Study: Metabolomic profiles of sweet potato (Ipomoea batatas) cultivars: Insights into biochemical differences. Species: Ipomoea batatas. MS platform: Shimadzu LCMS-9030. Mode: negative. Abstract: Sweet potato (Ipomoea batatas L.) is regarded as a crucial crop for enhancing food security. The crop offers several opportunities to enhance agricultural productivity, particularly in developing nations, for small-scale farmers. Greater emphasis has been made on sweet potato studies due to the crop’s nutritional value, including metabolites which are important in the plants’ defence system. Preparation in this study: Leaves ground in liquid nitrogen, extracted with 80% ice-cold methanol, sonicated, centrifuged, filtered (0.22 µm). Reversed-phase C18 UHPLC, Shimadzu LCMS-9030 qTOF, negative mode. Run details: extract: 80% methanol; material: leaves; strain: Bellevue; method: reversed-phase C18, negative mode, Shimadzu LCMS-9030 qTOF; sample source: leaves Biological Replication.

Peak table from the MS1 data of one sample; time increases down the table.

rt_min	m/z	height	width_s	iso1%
4.11	807.246	2.7e3	5	-
4.11	637.250	1.8e3	6	-
4.11	509.106	1.2e3	2	-
4.11	624.147	1.0e3	4	-
4.11	927.261	1.2e3	10	-
4.11	549.292	1.1e3	5	-
4.11	643.208	1.0e3	10	-
4.11	611.240	9.6e2	2	-
4.11	349.187	9.4e2	4	-
4.11	249.062	3.1e3	4	-
4.11	967.273	1.3e3	4	54
4.11	847.310	9.6e2	4	-
4.11	914.147	9.4e2	4	-
4.12	621.311	2.1e3	7	-
4.12	809.306	1.2e3	3	-
4.12	666.301	1.2e3	3	-
4.12	533.265	9.2e2	2	-
4.12	926.156	1.4e3	4	-
4.12	869.332	1.9e3	4	52
4.12	819.256	1.4e3	4	-
4.12	723.364	1.1e3	5	-
4.12	809.364	1.0e3	5	-
4.12	808.250	9.4e2	4	-
4.13	551.250	1.4e3	4	-
4.13	942.188	1.4e3	4	-
4.13	509.100	9.9e2	2	-
4.13	987.280	9.6e2	3	-
4.13	547.277	2.1e3	5	-
4.13	532.281	1.6e3	2	-
4.13	735.273	1.3e3	4	-
4.13	747.328	9.8e2	3	-
4.13	641.250	2.9e3	7	40
4.13	396.125	1.4e3	2	-
4.13	943.291	1.1e3	3	-
4.13	971.399	1.1e3	5	60
4.14	291.110	3.5e3	4	16
4.14	314.976	3.4e3	2	-
4.14	925.153	3.0e3	4	-
4.14	411.167	2.7e3	6	32
4.14	535.183	1.9e3	6	-
4.14	949.152	1.9e3	4	-
4.14	413.219	1.5e3	6	39
4.14	579.292	1.5e3	6	-
4.14	823.557	1.4e3	4	56
4.14	975.228	1.3e3	4	57
4.14	515.235	1.3e3	2	-
4.14	941.185	3.2e3	3	-
4.14	629.128	2.0e3	4	-
4.14	765.263	1.3e3	9	-
4.14	395.342	9.6e2	2	-
4.15	787.288	3.4e3	4	43
4.15	659.167	2.4e3	5	-
4.15	813.007	2.2e3	4	36
4.15	329.067	1.3e3	4	-
4.15	853.224	1.0e3	3	-
4.15	829.264	9.7e2	5	-
4.15	665.289	3.8e3	11	-
4.15	893.184	3.4e3	3	50
4.15	603.177	1.4e3	7	-
4.15	939.295	1.2e3	5	-
4.15	300.027	9.8e2	5	-
4.15	373.188	2.3e3	6	-
4.15	531.274	1.9e3	6	-
4.15	531.307	1.3e3	3	-
4.15	313.036	9.9e2	5	-
4.15	827.023	9.2e2	3	-
4.16	416.991	2.1e3	7	-
4.16	477.105	1.8e3	5	-
4.16	553.134	1.3e3	6	-
4.16	499.174	1.5e3	5	-
4.16	551.261	1.2e3	2	-
4.16	789.290	9.7e2	2	-
4.16	317.057	9.2e2	4	-
4.16	727.254	1.5e3	8	-
4.16	638.291	1.0e3	7	-
4.17	419.230	2.3e3	5	-
4.17	462.996	1.2e3	7	-
4.17	749.350	1.1e3	4	-
4.17	967.619	3.8e3	3	71
4.17	392.993	2.0e3	5	-
4.17	945.598	2.0e3	4	61
4.17	563.105	1.9e3	4	-
4.17	420.197	1.3e3	12	-
4.17	669.220	1.3e3	6	44
4.18	637.288	2.8e3	10	-
4.18	621.147	2.5e3	5	36
4.18	683.287	1.9e3	8	-
4.18	596.308	1.5e3	4	-
4.18	578.290	1.0e3	4	-
4.18	905.183	1.2e3	4	50
4.18	309.102	1.2e3	5	-
4.18	724.653	1.1e3	2	-
4.18	725.213	1.0e3	2	-
4.18	655.225	1.0e3	3	-
4.18	481.174	1.1e3	17	-
4.18	621.263	9.5e2	1	-
4.19	291.126	1.8e3	4	-
4.19	557.193	1.4e3	3	-
4.19	791.492	1.2e3	4	-
4.19	969.625	1.2e3	4	-
4.19	667.316	1.9e3	8	-
4.19	395.113	1.1e3	3	-
4.19	835.342	9.8e2	3	-
4.19	666.288	1.6e3	8	-
4.20	659.240	1.8e3	7	-
4.20	423.168	3.2e3	5	-
4.20	462.243	3.2e3	8	-
4.20	466.182	3.1e3	4	35
4.20	577.282	3.0e3	5	-
4.20	677.334	1.4e3	2	-
4.20	740.495	1.2e3	4	48
4.20	578.276	1.0e3	1	-
4.20	625.307	9.3e2	9	-
4.21	465.263	1.9e3	5	-
4.21	775.474	1.4e3	4	54
4.21	449.196	1.2e3	3	-
4.21	537.200	1.1e3	4	-
4.21	711.398	1.1e3	4	-
4.21	651.320	1.0e3	6	61
4.21	576.253	9.3e2	2	-
4.21	595.282	3.4e3	11	-
4.21	725.342	1.8e3	6	-
4.21	389.255	1.2e3	6	-
4.21	727.356	1.0e3	6	-
4.21	921.249	9.4e2	3	-
4.22	734.306	2.1e3	5	58
4.22	667.299	1.7e3	3	-
4.22	312.121	1.6e3	5	-
4.22	319.167	1.5e3	4	-
4.22	793.370	1.2e3	5	-
4.22	424.169	1.1e3	7	-
4.22	675.266	1.1e3	6	-
4.22	313.116	9.4e2	5	-
4.22	577.288	2.1e3	3	-
4.22	648.295	2.0e3	3	-
4.22	275.114	1.7e3	5	-
4.22	899.268	1.3e3	4	56
4.22	467.214	3.0e3	4	35
4.22	455.226	2.7e3	4	34
4.22	417.250	2.0e3	8	30
4.22	745.275	1.0e3	3	-
4.22	571.059	9.2e2	2	-
4.23	601.227	2.0e3	7	32
4.23	607.299	2.0e3	5	32
4.23	520.176	1.6e3	2	-
4.23	733.293	1.3e3	4	-
4.23	591.210	1.2e3	6	-
4.23	561.293	9.9e2	5	-
4.23	603.303	2.8e3	4	43
4.23	619.278	2.0e3	4	42
4.23	569.226	2.0e3	5	-
4.23	511.256	1.9e3	3	-
4.23	596.282	1.6e3	4	-
4.23	711.289	1.6e3	4	-
4.23	335.118	1.3e3	6	-
4.23	593.265	1.2e3	2	-
4.23	581.266	1.1e3	6	-
4.23	437.146	1.1e3	4	-
4.23	660.243	1.0e3	5	-
4.23	486.243	9.3e2	7	-
4.23	623.285	9.1e2	1	-
4.24	661.253	3.8e3	6	37
4.24	617.226	2.3e3	5	44
4.24	506.388	1.7e3	4	-
4.24	493.211	1.4e3	9	-
4.24	751.284	1.4e3	5	-
4.24	505.808	1.2e3	2	-
4.24	441.214	1.2e3	4	-
4.24	597.161	9.5e2	4	-
4.24	664.271	2.4e3	5	-
4.24	577.267	2.2e3	1	-
4.24	457.245	2.1e3	6	30
4.24	620.244	2.1e3	6	59
4.24	443.230	1.9e3	6	36
4.24	454.229	1.6e3	4	-
4.24	523.221	1.3e3	4	-
4.24	605.317	1.2e3	6	-
4.24	578.278	1.2e3	2	-
4.24	557.262	1.1e3	4	-
4.24	597.268	1.1e3	3	-
4.24	516.256	9.5e2	3	-
4.24	617.265	1.5e3	3	-
4.24	563.309	1.0e3	7	-
4.25	571.240	3.5e3	8	-
4.25	575.252	3.4e3	6	43
4.25	559.184	1.9e3	4	-
4.25	451.211	1.9e3	4	-
4.25	291.091	1.3e3	4	-
4.25	593.226	1.3e3	5	-
4.25	421.209	1.3e3	5	-
4.25	827.337	1.0e3	5	-
4.25	517.266	9.8e2	4	-
4.25	633.219	9.2e2	5	-
4.25	446.248	1.3e3	5	-
4.25	753.300	9.2e2	5	-
4.25	577.275	3.1e3	2	-
4.25	513.203	2.4e3	7	-
4.25	533.240	1.6e3	3	-
4.25	671.130	1.3e3	4	-
4.25	547.313	1.1e3	5	-
